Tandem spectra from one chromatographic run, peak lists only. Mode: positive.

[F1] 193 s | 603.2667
m/z = 167.0742 185.0915 202.1380 205.0910 211.0955 239.1193 245.0766 246.0611 247.2131 263.0788 265.1068 281.0844 284.1667 297.6848 309.1008 353.1330 353.2003 385.1441 391.7067 393.3018 408.2171 415.1586 415.1965 415.4181 417.1541 433.1721 436.8711 438.9970 443.1637 478.1360 478.6708 513.2512 541.2165 549.3076 562.0916 565.1215
rel. int. = 309 364 386 237 270 364 348 574 292 491 298 276 359 309 364 276 248 254 315 270 270 999 232 315 304 243 281 260 298 292 243 381 265 270 248 370

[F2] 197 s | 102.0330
m/z = 79.0149 84.9583 88.0234 97.0269
rel. int. = 819 518 999 867

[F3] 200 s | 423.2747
m/z = 89.0575 102.0666 111.0750 133.0840 133.1093 140.0741 144.0822 146.0914 155.0940 159.0713 164.1127 177.1105 188.1060 199.1197 199.1561 225.1102 231.1091 243.1501 287.0866 287.1742 317.7057 348.7167 369.0322 373.2181 379.9848 387.2033 395.2404 397.2599 406.2376 406.7479 407.2661 414.7670 415.2581 417.2265 421.1595 423.2770
rel. int. = 299 401 309 725 345 284 426 304 385 274 289 948 309 380 502 279 340 599 309 279 284 294 299 314 274 314 299 309 999 522 289 578 695 522 299 294

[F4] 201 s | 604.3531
m/z = 89.0604 90.0816 109.0619 129.0546 133.0832 155.0734 168.0271 173.0798 173.1236 174.0862 205.1765 217.1112 221.1311 231.0002 243.1355 261.1305 262.1364 293.0215 305.1577 309.1569 309.2128 339.1898 409.1819 437.2408 459.2699 464.2887 481.3172 499.2737 502.8292 525.3104 557.2103 568.4774 569.3002 569.3583 587.3306 604.3553
rel. int. = 152 177 177 174 191 293 144 999 155 263 149 130 125 138 122 545 188 130 172 147 122 160 194 160 122 127 144 144 138 130 138 136 246 158 315 880

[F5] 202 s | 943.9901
m/z = 147.1095 195.1089 253.0770 295.0396 317.1247 322.1288 335.8080 336.0959 385.0819 400.1998 406.2195 411.1667 413.1767 418.3448 422.1798 439.1930 440.9112 442.2061 463.2355 521.9941 531.2046 550.1655 567.2646 580.1925 580.8247 602.1211 623.0861 662.1425 782.5758 802.1387 820.4790 823.3173 831.2365 841.0952 905.3874 943.9827
rel. int. = 418 475 418 385 295 500 377 295 303 303 303 369 344 352 360 311 459 287 303 344 360 491 369 352 418 287 393 410 426 450 311 450 328 287 295 999

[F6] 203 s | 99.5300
m/z = 83.0488 91.0198
rel. int. = 999 999

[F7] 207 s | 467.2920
m/z = 89.0637 103.0739 117.0938 140.0661 169.1345 177.1065 195.0896 195.1118 213.1151 221.0780 228.1719 253.0266 254.1124 257.1191 261.1063 287.0597 287.1541 295.1012 304.1060 333.2013 347.1297 350.8769 372.8304 386.9218 391.2116 405.2467 408.8524 413.2133 424.7163 435.2361 446.9976 447.2414 450.7714 451.2401 465.2404 465.3004
rel. int. = 554 472 608 527 500 436 390 799 518 327 472 472 454 490 336 454 327 336 372 409 454 463 654 409 354 381 554 445 363 454 318 390 490 336 999 354

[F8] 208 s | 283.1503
m/z = 109.0992 112.0887 125.0948 133.1034 134.0431 147.0756 152.0644 178.1209 191.1058 207.1802 240.8931 248.1328 248.2017 248.9069 265.1553 266.9915 267.1117 283.1512
rel. int. = 89 336 418 306 507 455 365 328 201 343 432 306 231 447 619 380 365 999

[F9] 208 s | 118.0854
m/z = 117.9751 118.0859 118.4376
rel. int. = 221 999 45

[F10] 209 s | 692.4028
m/z = 111.0409 112.0529 129.0545 133.0838 150.0803 155.0728 157.0815 173.0785 177.1117 178.1129 190.0958 199.1024 217.1064 244.0723 261.1339 271.1130 305.1610 309.1145 327.1897 331.1789 377.1759 388.2439 408.2489 409.1572 435.0859 439.7801 442.0468 569.3206 587.3003 598.5305 601.1402 608.1990 659.4995 675.3712 689.8495 692.4023
rel. int. = 225 105 116 366 133 225 124 220 167 113 122 156 203 124 190 101 182 105 103 105 120 128 150 133 103 103 120 103 184 128 103 143 137 205 107 999

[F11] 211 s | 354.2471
m/z = 85.0647 89.0656 103.0742 103.0900 104.0794 129.0900 133.0898 147.1021 151.0978 153.0910 155.1047 161.1162 173.1081 191.1253 195.1172 218.1114 219.9207 240.1843 248.0642 253.0359 259.0863 272.1521 274.1299 279.1724 297.0372 297.1845 298.9349 299.1721 313.9959 319.1352 321.1780 337.2168 337.2535 338.2130 339.3364 352.2037
rel. int. = 671 712 753 725 890 904 671 917 671 835 890 739 712 999 794 931 904 589 657 863 575 602 753 644 780 644 684 657 602 644 644 985 671 657 671 671

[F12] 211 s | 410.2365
m/z = 95.0560 127.0727 133.0875 137.0591 141.0819 155.0681 163.1057 173.0819 174.1479 201.0853 203.1456 209.1394 211.1076 235.1429 240.9582 250.1822 261.1094 261.1460 283.0521 304.9836 305.1593 325.1975 337.2157 348.2119 349.1993 360.2329 369.1887 375.2062 377.2614 385.1483 388.2288 393.1942 393.2705 394.2094 408.1915 410.2311
rel. int. = 420 426 372 384 331 367 278 337 378 219 219 230 284 225 272 242 284 479 195 301 296 225 207 225 307 213 260 296 213 272 254 650 260 207 213 999

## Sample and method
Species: Homo sapiens
Acquired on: maXis
Treatment: no beauty products
Material: skin swab, Face
Method: C18 positive ESI, maXis Q-TOF
Time: week 1.5
Clinical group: healthy
Dataset: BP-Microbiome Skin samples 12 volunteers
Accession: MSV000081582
